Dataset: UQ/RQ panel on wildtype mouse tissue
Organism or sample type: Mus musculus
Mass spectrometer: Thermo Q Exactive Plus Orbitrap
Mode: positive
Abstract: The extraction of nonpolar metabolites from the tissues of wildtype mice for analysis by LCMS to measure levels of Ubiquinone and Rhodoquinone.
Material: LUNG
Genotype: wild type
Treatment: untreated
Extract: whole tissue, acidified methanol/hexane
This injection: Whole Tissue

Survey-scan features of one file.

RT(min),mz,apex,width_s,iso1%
2.32,601.523,3.1e4,7,48
2.33,773.447,5.3e4,1,-
2.33,817.470,3.6e4,1,-
2.33,625.393,3.4e4,1,-
2.33,669.420,3.2e4,1,-
2.33,713.445,2.2e4,1,-
2.33,708.511,5.0e4,4,47
2.33,774.547,2.5e4,7,-
2.33,798.538,2.4e4,22,-
2.34,748.540,2.4e4,2,-
2.34,748.530,2.7e4,28,-
2.34,785.575,2.5e4,7,-
2.41,810.586,2.2e4,1,-
2.44,810.608,2.5e4,4,-
2.51,680.482,5.5e4,4,-
2.51,708.511,4.7e4,9,-
2.58,601.523,2.6e4,13,-
2.58,681.486,2.6e4,3,28
2.58,709.515,2.5e4,3,-
2.58,818.599,2.3e4,38,-
2.59,785.577,3.3e4,7,-
2.59,774.548,2.5e4,16,-
2.60,810.609,3.0e4,9,-
2.63,785.577,3.1e4,1,-
2.65,767.573,2.5e4,30,-
2.68,708.509,5.2e4,4,-
2.68,817.470,5.0e4,1,-
2.68,625.394,4.4e4,1,24
2.68,669.420,4.2e4,1,-
2.68,713.447,3.2e4,1,-
2.68,701.410,2.4e4,1,-
2.68,798.536,2.3e4,8,-
2.69,810.608,3.0e4,2,-
2.71,810.586,2.4e4,2,-
2.72,785.578,3.2e4,6,-
2.75,810.608,2.7e4,3,-
2.78,748.531,2.1e4,56,-
2.81,785.591,2.8e4,2,-
2.82,798.538,2.0e4,7,-
2.84,785.592,2.9e4,1,-
2.85,625.394,3.7e4,1,-
2.85,817.464,3.6e4,1,-
2.85,669.420,2.7e4,1,-
2.85,713.449,2.6e4,1,-
2.94,810.584,2.8e4,3,-
2.95,708.510,4.5e4,12,44
2.96,785.579,3.7e4,1,-
2.97,755.558,2.4e4,1,-
2.97,774.553,2.1e4,3,-
2.99,810.609,2.5e4,3,-
2.99,785.592,3.7e4,2,-
3.00,601.523,2.8e4,9,47
3.00,604.537,2.6e4,17,-
3.05,774.546,2.7e4,40,-
3.06,785.579,4.0e4,11,-
3.26,708.508,4.8e4,13,35
3.26,773.445,4.1e4,3,-
3.26,817.465,3.0e4,3,-
3.26,625.394,2.2e4,7,40
3.26,669.417,2.1e4,3,-
3.26,713.445,2.0e4,4,-
3.27,834.596,3.1e4,116,-
3.27,810.608,2.9e4,7,-
3.28,785.579,4.4e4,6,-
3.31,762.597,2.0e4,17,-
3.33,601.523,2.6e4,11,-
3.35,774.543,2.3e4,14,-
3.45,810.587,2.3e4,15,-
3.54,708.508,5.0e4,11,53
3.62,601.523,2.2e4,10,45
3.80,700.575,2.0e4,5,-
3.82,681.487,3.1e4,12,-
3.88,858.517,2.2e4,58,-
3.90,629.551,4.5e4,15,-
3.91,762.602,3.2e4,8,-
3.93,606.555,3.0e4,17,28
3.95,812.671,4.6e4,17,57
3.95,653.552,2.6e4,18,-
3.96,751.548,3.5e4,8,-
3.96,798.599,3.4e4,9,-
3.97,764.521,3.9e4,9,-
3.97,858.526,2.0e4,13,-
3.99,818.604,4.4e4,17,-
3.99,802.576,3.3e4,11,-
3.99,726.545,2.8e4,12,50
3.99,742.551,2.5e4,11,-
3.99,635.466,2.1e4,5,-
4.01,820.606,3.1e4,12,-
4.01,844.695,2.9e4,6,-
4.01,824.625,2.6e4,8,-
4.01,928.779,2.5e4,9,-
4.02,724.529,5.5e4,17,59
4.02,858.691,2.3e4,7,50
4.04,742.561,3.3e4,7,-
4.05,740.527,2.9e4,12,45
4.05,736.568,2.0e4,7,-
4.06,774.566,4.9e4,41,-
4.06,692.535,2.7e4,7,-
4.06,681.494,2.0e4,6,-
4.07,751.554,4.5e4,9,-
